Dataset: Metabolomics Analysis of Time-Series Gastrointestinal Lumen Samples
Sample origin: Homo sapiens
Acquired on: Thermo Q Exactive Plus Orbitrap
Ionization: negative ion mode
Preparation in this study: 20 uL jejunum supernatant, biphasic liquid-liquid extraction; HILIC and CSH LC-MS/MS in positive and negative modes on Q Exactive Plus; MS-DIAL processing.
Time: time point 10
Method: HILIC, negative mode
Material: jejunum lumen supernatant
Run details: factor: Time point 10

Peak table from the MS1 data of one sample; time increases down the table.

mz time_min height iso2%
303.0167 1.38 1.7e5 -
153.8669 1.38 1.2e5 -
328.0060 1.38 1.1e5 -
425.1987 1.38 1.1e5 -
212.0009 1.39 6.0e5 -
115.9190 1.39 5.8e5 -
150.0543 1.39 4.6e5 -
134.8929 1.39 3.0e5 -
577.0636 1.39 1.6e5 -
115.0383 1.39 1.4e5 -
299.0215 1.39 1.2e5 -
275.0219 1.39 1.1e5 -
136.8899 1.39 9.7e4 -
604.0418 1.39 8.4e4 -
372.1105 1.40 5.5e5 -
535.3075 1.40 3.7e5 -
183.0647 1.41 3.0e5 -
103.7578 1.41 2.4e5 -
319.0116 1.41 1.2e5 -
103.7600 1.41 1.2e5 -
161.0232 1.41 8.3e4 -
218.9954 1.41 2.6e5 -
307.0810 1.41 1.7e5 -
61.0005 1.41 1.1e5 -
277.0704 1.41 8.9e4 -
215.1274 1.42 4.1e5 -
534.0724 1.42 4.1e5 12
270.9907 1.42 2.8e5 -
137.0226 1.42 2.1e5 -
457.1520 1.42 2.0e5 -
125.0591 1.42 1.8e5 -
295.0810 1.42 1.8e5 -
189.0541 1.42 1.4e5 -
562.1034 1.42 8.9e4 -
370.0951 1.43 2.5e5 -
167.8350 1.43 2.3e5 -
245.0918 1.43 1.1e5 -
274.0016 1.43 8.3e4 -
431.1361 1.43 3.3e5 -
211.0598 1.43 3.2e5 -
249.0755 1.43 3.0e5 -
200.0913 1.43 1.4e5 -
171.8299 1.43 1.3e5 -
111.0071 1.43 1.1e5 -
551.3028 1.43 1.1e5 -
251.0547 1.43 1.0e5 -
115.9190 1.44 6.7e5 -
144.9217 1.44 5.8e5 -
152.9846 1.44 2.5e5 -
205.0163 1.44 1.7e5 -
84.0074 1.44 1.4e5 -
447.0583 1.44 1.2e5 -
343.0838 1.44 1.1e5 -
253.0704 1.44 1.1e5 -
217.0162 1.44 1.0e5 -
357.0993 1.44 9.9e4 -
275.0926 1.44 8.4e4 -
535.3077 1.45 5.1e5 -
137.0227 1.45 3.3e5 -
113.0591 1.45 2.9e5 -
399.1465 1.45 2.6e5 -
413.1988 1.45 1.7e5 -
257.0655 1.45 1.3e5 -
89.0227 1.46 4.2e5 -
100.9592 1.46 3.4e5 -
169.8324 1.46 2.6e5 -
349.0914 1.46 2.5e5 -
143.0332 1.46 1.7e5 -
222.0084 1.46 1.7e5 -
131.0696 1.46 1.5e5 -
317.0323 1.46 1.1e5 -
201.1117 1.47 5.8e5 -
284.0222 1.47 5.6e5 -
349.0220 1.47 2.2e5 -
465.3200 1.47 1.4e5 -
269.0656 1.47 1.3e5 -
179.0333 1.47 3.1e5 -
260.0057 1.47 3.0e5 -
317.1127 1.47 2.6e5 -
397.2037 1.47 2.3e5 -
167.0697 1.47 1.9e5 -
564.0829 1.47 1.7e5 -
207.0648 1.47 1.1e5 -
410.2279 1.47 1.1e5 -
254.1022 1.47 9.4e4 -
265.0705 1.47 8.7e4 -
439.0683 1.48 5.6e5 -
192.9692 1.48 4.4e5 -
132.8661 1.48 3.8e5 -
202.0165 1.48 2.7e5 -
237.0754 1.48 2.6e5 -
519.0251 1.48 2.2e5 -
307.0810 1.48 2.0e5 -
313.0011 1.48 1.0e5 -
219.0648 1.48 8.6e4 -
225.0756 1.48 8.4e4 -
163.0384 1.48 3.4e5 -
136.8614 1.48 1.2e5 -
473.0195 1.48 1.1e5 -
280.0140 1.48 1.1e5 -
